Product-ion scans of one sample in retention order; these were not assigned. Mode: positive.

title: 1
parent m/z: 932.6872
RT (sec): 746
105.9780	95
137.1092	102
158.9607	86
162.0767	149
199.0586	84
216.9190	151
219.8120	91
226.9483	206
242.0739	113
260.1652	78
269.0260	80
269.1859	169
270.0026	78
270.9768	136
271.0787	999
271.1526	89
271.1841	102
271.2169	91
272.0830	122
273.0905	262
273.1667	166
273.7622	102
276.1573	80
362.9225	262
412.9917	86
498.9068	86
566.8755	89
685.4291	209
740.3760	106
762.4856	91
763.4969	116
830.5079	89
867.5739	113
929.7527	146
930.5819	84
930.7537	95

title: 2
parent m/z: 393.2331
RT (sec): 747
108.0692	763
120.9907	999
125.0800	727
189.0870	980
204.7666	908
251.9707	763
256.9616	890
257.0363	763
299.2976	781
308.0413	708
313.0515	636
323.9268	872
348.7777	708
387.6692	672
390.7307	672
391.1993	527

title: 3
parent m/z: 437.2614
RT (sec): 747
165.0944	795
260.2392	999
261.1033	795
300.9900	958
303.1512	734
324.1596	856
329.2193	897
395.9789	734
406.2112	754
411.2028	775
434.9525	795
435.2254	713
435.2886	815

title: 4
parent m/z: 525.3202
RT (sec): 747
97.1203	395
108.0816	294
128.0682	418
136.1140	333
150.9764	372
152.8179	364
213.0133	279
226.9517	318
227.1946	271
248.1136	310
250.9169	387
255.0561	286
256.9662	364
289.1248	310
327.2080	286
332.2079	372
351.1423	341
377.9608	279
393.2321	403
393.9189	325
430.0617	426
455.7939	302
485.3019	294
506.7339	348
519.9188	310
522.3215	457
522.6001	999
522.7999	341
523.3627	209
523.4131	271
523.5525	302
523.6058	573

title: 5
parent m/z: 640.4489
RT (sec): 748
158.9584	799
186.0922	833
198.2147	916
214.1094	683
226.9528	699
227.9509	633
283.2616	649
306.1899	949
309.0338	716
315.2343	883
365.9357	633
378.9246	750
407.8730	932
421.1998	633
421.2651	799
430.9121	649
449.6725	799
487.6804	683
508.9354	600
510.9257	999
533.2639	783
553.2999	799
557.2489	633
569.3029	883
570.3092	649
585.6069	766
592.6283	666
599.5114	600
619.7647	633
622.4423	683
623.9771	616
637.4140	699
637.5433	616
638.3909	633
638.6066	666
638.8752	766

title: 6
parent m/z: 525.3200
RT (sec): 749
133.8996	373
173.0778	434
227.9569	404
266.9742	404
270.2383	373
270.2808	383
285.8391	464
291.2363	626
292.2285	394
313.7560	464
317.8999	363
320.8724	474
325.0235	394
341.1812	404
362.9348	333
381.3257	495
391.1949	353
391.9115	363
401.0946	424
430.9162	434
433.0748	353
437.2459	373
441.1784	404
455.2563	333
465.0321	373
494.7180	464
522.2623	383
522.6004	999
523.2713	454
523.4688	303
523.6070	646

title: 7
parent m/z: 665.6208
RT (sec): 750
72.9847	174
103.0288	197
115.0877	403
133.0946	221
139.1129	174
151.1131	186
151.1425	190
158.9637	174
212.8446	197
226.9518	999
227.9505	213
247.8219	217
251.0395	178
277.2526	205
283.2700	174
311.2957	229
362.9226	367
373.3186	261
386.7995	229
391.3350	510
391.9109	217
409.3363	197
428.3587	178
432.9334	197
439.2122	264
440.2005	312
453.2185	193
462.9229	193
550.2767	186
551.3226	253
552.3369	201
597.3495	174
607.4332	201
662.4418	292
663.4301	197
663.4648	533

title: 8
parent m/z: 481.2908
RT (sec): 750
139.1176	771
149.0244	841
160.9561	789
166.0978	999
167.8924	613
226.9579	754
249.1360	736
267.1690	719
281.0421	648
294.8119	648
327.1823	754
404.9845	894
411.2425	824
411.7309	684
441.2982	859
444.2332	684
469.9915	824
475.3075	789
479.1453	631
479.2479	859
479.3761	719

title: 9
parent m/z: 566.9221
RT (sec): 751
79.0120	82
90.9848	61
113.0482	72
144.1052	77
145.9165	81
158.9737	580
183.1214	103
213.1246	74
217.0845	74
226.9662	706
230.9438	74
241.0896	70
283.9921	75
292.9912	67
294.1606	65
294.8298	107
294.9558	152
295.9514	72
309.0976	75
329.0800	74
362.9468	999
363.9484	109
365.9526	67
369.2954	70
430.9388	689
431.9501	82
432.9428	67
450.9742	72
470.3134	63
492.3648	63
525.5450	75
533.4103	68
560.5510	77
564.3590	82
564.6473	67
565.3901	205

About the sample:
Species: Pseudomonas
Mass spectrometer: maXis
Preparation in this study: Bacterial cultures extracted with ethyl acetate or methanol; LC-MS on a maXis qTOF.
Sample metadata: extract: methanol
Dataset: Pseudomonas Isolates HumanLung CF
